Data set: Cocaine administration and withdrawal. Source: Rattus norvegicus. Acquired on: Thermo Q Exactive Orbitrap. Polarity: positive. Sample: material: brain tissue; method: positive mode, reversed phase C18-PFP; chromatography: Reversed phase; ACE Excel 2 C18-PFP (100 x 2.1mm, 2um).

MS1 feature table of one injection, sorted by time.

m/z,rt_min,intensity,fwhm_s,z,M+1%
887.2,3.86,4.9e4,5,-,-
482.3,3.86,4.9e4,2,1,48
629.2,3.86,4.3e4,4,-,-
134.2,3.86,4.1e4,3,-,-
960.4,3.86,4.0e4,4,-,-
985.0,3.86,3.7e4,4,-,-
303.2,3.87,1.5e5,2,1,26
626.0,3.87,1.3e5,2,-,-
624.9,3.87,1.1e5,2,-,-
324.2,3.87,9.9e4,2,-,-
352.2,3.87,9.8e4,2,1,29
619.8,3.87,8.5e4,2,-,-
716.6,3.87,8.2e4,3,-,-
401.0,3.87,7.5e4,2,-,-
620.9,3.87,7.2e4,2,-,-
402.1,3.87,6.0e4,2,-,-
325.3,3.87,5.7e4,2,-,-
926.1,3.87,5.5e4,3,1,52
410.2,3.87,5.2e4,2,-,-
634.5,3.87,4.9e4,2,-,-
739.3,3.87,4.8e4,2,-,-
404.1,3.87,4.3e4,2,-,-
387.2,3.87,4.1e4,2,-,-
618.9,3.87,4.0e4,2,-,-
472.8,3.87,4.0e4,3,-,-
491.9,3.87,3.9e4,2,-,-
815.0,3.87,3.8e4,2,-,-
884.9,3.87,3.8e4,3,-,-
413.3,3.87,3.7e4,3,-,-
657.2,3.87,3.7e4,2,-,-
658.2,3.87,3.6e4,1,-,-
924.8,3.87,3.3e4,2,-,-
927.9,3.87,3.2e4,2,-,-
656.1,3.87,3.2e4,3,-,-
408.0,3.87,6.0e4,3,-,-
951.1,3.87,5.7e4,3,-,-
403.2,3.87,5.3e4,2,-,-
496.5,3.87,4.8e4,3,1,45
412.3,3.87,4.7e4,3,-,-
953.2,3.87,4.5e4,2,-,-
411.2,3.87,4.4e4,3,-,-
623.7,3.87,4.3e4,3,-,-
472.2,3.87,4.3e4,2,-,-
299.2,3.87,3.6e4,2,-,-
409.1,3.87,3.6e4,2,-,-
851.2,3.88,5.9e4,4,-,-
650.5,3.88,5.7e4,3,-,-
725.0,3.88,5.2e4,5,-,-
335.2,3.88,5.0e4,4,1,35
931.4,3.88,3.9e4,3,-,-
861.0,3.88,3.6e4,7,-,-
966.5,3.88,3.3e4,5,-,-
190.1,3.89,6.9e4,3,-,-
221.4,3.89,5.5e4,2,-,-
971.1,3.89,4.8e4,3,-,-
740.3,3.89,3.4e4,3,-,-
922.9,3.89,3.4e4,8,-,-
526.6,3.89,3.3e4,3,-,-
855.4,3.89,4.1e4,2,-,-
526.3,3.89,3.6e4,2,-,-
746.0,3.89,3.3e4,7,-,-
455.4,3.90,6.7e4,2,1,47
222.1,3.90,6.5e4,4,-,-
147.1,3.91,9.7e4,8,-,-
502.9,3.91,8.5e4,2,-,-
504.3,3.91,6.3e4,2,1,25
672.5,3.91,5.2e4,5,-,-
437.2,3.91,3.7e4,3,-,-
454.5,3.91,3.4e4,2,-,-
280.2,3.91,3.2e4,3,-,-
512.1,3.91,1.2e5,2,1,14
164.1,3.91,6.4e4,8,-,-
224.1,3.91,6.1e4,3,-,-
129.2,3.91,5.7e4,7,-,-
284.0,3.91,4.5e4,3,-,-
494.3,3.91,4.0e4,2,-,-
274.1,3.92,5.4e4,2,-,-
818.8,3.92,5.0e4,2,1,39
848.4,3.92,3.4e4,5,-,-
212.0,3.93,1.3e5,3,-,-
975.9,3.93,1.0e5,3,-,-
972.6,3.93,1.0e5,3,1,96
159.2,3.93,6.9e4,3,-,-
146.2,3.93,5.4e4,32,-,-
818.2,3.93,3.8e4,4,-,-
935.4,3.93,3.6e4,3,-,-
979.6,3.93,3.5e4,3,-,-
985.5,3.93,3.3e4,3,-,-
948.4,3.93,3.2e4,3,-,-
294.1,3.94,7.1e4,3,-,-
964.0,3.94,6.0e4,4,1,75
811.0,3.94,5.7e4,4,-,-
895.3,3.94,4.6e4,4,-,-
642.3,3.94,4.2e4,5,-,-
796.1,3.94,3.8e4,3,-,-
868.6,3.94,3.8e4,5,-,-
276.0,3.94,3.5e4,2,-,-
976.6,3.94,6.5e4,4,1,90
966.2,3.94,6.3e4,4,-,-
904.2,3.94,6.3e4,2,-,-
